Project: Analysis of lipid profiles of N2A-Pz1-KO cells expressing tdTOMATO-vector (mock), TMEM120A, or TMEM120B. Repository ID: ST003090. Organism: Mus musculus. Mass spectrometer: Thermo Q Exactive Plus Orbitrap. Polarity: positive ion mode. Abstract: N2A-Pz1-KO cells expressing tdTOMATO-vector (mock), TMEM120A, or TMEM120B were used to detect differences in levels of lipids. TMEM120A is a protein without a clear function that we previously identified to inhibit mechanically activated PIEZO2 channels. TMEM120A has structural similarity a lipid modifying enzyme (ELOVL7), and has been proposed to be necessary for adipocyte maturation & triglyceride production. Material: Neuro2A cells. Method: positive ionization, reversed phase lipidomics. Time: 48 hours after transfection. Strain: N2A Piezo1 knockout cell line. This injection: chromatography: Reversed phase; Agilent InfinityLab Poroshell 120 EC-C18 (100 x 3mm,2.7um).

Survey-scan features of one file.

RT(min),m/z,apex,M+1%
6.85,409.0236,1.8e5,-
6.88,498.2820,9.8e5,27
6.88,370.9117,5.2e5,-
6.92,348.9662,8.6e5,-
6.92,332.9938,4.7e5,-
6.92,227.1638,2.0e5,-
6.92,207.0312,1.7e5,-
6.92,316.2841,1.6e5,-
6.94,280.1877,1.7e5,-
6.95,278.9534,1.3e6,-
6.95,456.2350,2.0e5,-
6.95,227.1273,1.5e5,-
6.96,258.2059,3.5e5,-
6.96,233.0670,3.0e5,-
6.96,350.9665,2.3e5,-
6.98,311.1848,5.0e5,24
6.98,288.9086,3.7e5,-
6.99,223.0633,1.3e6,7
6.99,318.2996,9.9e5,20
6.99,223.1689,1.6e5,-
7.01,263.0557,3.4e5,-
7.01,356.2789,2.4e5,-
7.01,224.0628,2.0e5,-
7.02,269.1744,9.3e5,15
7.02,236.0657,4.3e5,-
7.02,370.2946,2.3e5,-
7.03,317.2840,7.7e5,19
7.03,296.2554,5.1e5,16
7.03,361.2909,1.9e5,-
7.03,386.9066,1.9e5,-
7.05,420.2010,4.4e5,-
7.05,362.2873,3.9e5,17
7.05,233.0307,3.2e5,-
7.05,274.2813,2.9e5,-
7.06,213.1482,3.5e5,-
7.06,274.2673,2.9e5,-
7.06,275.2707,1.7e5,-
7.08,219.0537,9.5e5,-
7.09,289.2925,1.6e6,-
7.09,286.2007,5.3e5,-
7.10,394.2430,1.9e5,-
7.12,269.1747,6.3e5,-
7.12,330.0079,1.7e5,-
7.13,414.1123,2.2e5,-
7.15,274.2547,4.1e5,18
7.15,237.1845,2.5e5,-
7.16,331.0017,4.9e5,-
7.16,214.2526,3.7e5,-
7.16,211.1689,3.0e5,17
7.17,327.0075,1.5e6,11
7.17,252.2295,1.8e5,-
7.19,256.2266,1.9e5,-
7.20,227.1638,5.5e5,21
7.20,270.3151,3.6e5,20
7.20,416.1093,2.0e5,-
7.23,296.2191,7.7e5,18
7.23,229.1989,2.2e5,-
7.26,227.1639,6.7e5,-
7.27,209.1533,4.5e5,-
7.27,253.1794,3.5e5,-
7.27,249.1456,2.7e5,-
7.27,225.1481,1.7e5,-
7.29,244.1903,2.7e5,17
7.29,285.2057,1.9e5,-
7.31,306.2633,2.0e5,-
7.33,209.1533,5.4e5,17
7.33,594.1600,2.7e5,38
7.34,402.2269,1.4e6,28
7.34,244.2631,6.7e5,-
7.34,332.2960,6.5e5,20
7.34,334.2753,1.6e5,-
7.36,331.2997,2.0e5,-
7.37,417.2458,1.6e5,-
7.38,209.1533,5.8e5,16
7.38,488.3002,4.0e5,30
7.38,329.2291,1.7e5,-
7.40,301.2844,1.6e6,18
7.40,460.2688,9.8e5,29
7.40,516.3315,9.2e5,38
7.40,437.1929,5.7e5,32
7.40,248.1852,1.9e5,-
7.45,324.2739,4.0e5,19
7.45,253.1795,3.8e5,-
7.45,231.1588,3.7e5,-
7.47,223.1689,1.7e5,-
7.48,307.2474,4.2e5,22
7.52,239.1613,5.9e5,15
7.52,253.1405,2.5e5,-
7.54,312.2199,2.1e5,-
7.55,272.2580,6.0e5,18
7.62,354.2844,5.0e5,-
7.64,320.2427,2.3e5,-
7.64,388.3051,2.0e5,-
7.65,343.2950,9.8e5,-
7.65,365.2770,3.2e5,-
7.65,253.1794,3.0e5,-
7.66,358.2220,1.6e5,-
7.68,409.1745,7.2e5,-
7.68,488.3131,6.5e5,30
7.68,474.2975,5.8e5,27
